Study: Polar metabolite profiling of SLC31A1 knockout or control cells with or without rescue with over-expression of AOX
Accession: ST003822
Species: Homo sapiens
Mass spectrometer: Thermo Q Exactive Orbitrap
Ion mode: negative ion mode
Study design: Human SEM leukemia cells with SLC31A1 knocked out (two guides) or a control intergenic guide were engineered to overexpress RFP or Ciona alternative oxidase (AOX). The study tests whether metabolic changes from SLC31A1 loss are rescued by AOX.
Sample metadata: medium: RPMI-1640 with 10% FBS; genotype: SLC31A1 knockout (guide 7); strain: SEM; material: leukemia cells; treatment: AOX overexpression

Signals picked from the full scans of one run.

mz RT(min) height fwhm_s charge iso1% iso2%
122.991 6.06 7.7e6 15 - - -
428.934 6.06 1.9e6 22 - - -
89.024 6.08 3.4e7 7 - - -
154.985 6.08 1.7e6 37 - - -
426.938 6.15 1.6e7 22 1 16 -
394.987 6.25 2.5e6 10 - - -
139.989 6.35 3.7e6 12 - - -
122.991 6.38 7.7e6 24 - - -
260.981 6.40 4.6e6 4 - - -
110.991 6.40 4.3e6 33 - - -
257.996 6.45 2.4e6 15 - - -
153.992 6.45 1.8e6 16 - - -
395.000 6.50 2.1e6 21 - - -
89.024 6.55 2.0e7 10 - - -
89.024 6.67 2.2e7 16 - - -
87.885 6.67 2.4e6 10 - - -
99.009 6.87 1.7e6 4 - - -
364.992 6.89 5.3e7 14 1 14 8
128.035 6.89 4.3e7 15 1 5 1
75.009 6.89 1.8e7 12 - - -
173.009 6.89 7.2e6 65 1 7 -
138.986 6.89 4.2e6 7 - - -
119.035 6.92 1.9e7 15 1 4 -
172.025 6.92 1.4e7 16 1 6 1
165.067 6.92 2.5e6 18 1 9 -
146.046 6.92 2.4e6 16 1 7 -
153.067 6.92 2.1e6 16 1 8 -
89.024 6.94 2.2e7 7 - - -
115.004 6.94 5.7e6 6 1 5 -
333.019 6.96 2.5e6 14 1 17 -
383.048 6.97 5.1e6 10 1 14 3
233.031 6.97 2.6e6 30 1 12 -
99.009 6.97 2.4e6 7 1 7 -
391.033 6.99 4.7e6 9 1 15 4
191.020 6.99 2.6e7 21 1 7 1
129.019 6.99 1.7e7 24 1 5 1
303.036 7.04 1.7e6 38 - - -
75.009 7.07 1.4e7 6 - - -
114.056 7.07 6.2e6 16 1 6 -
274.000 7.09 2.8e6 15 - - -
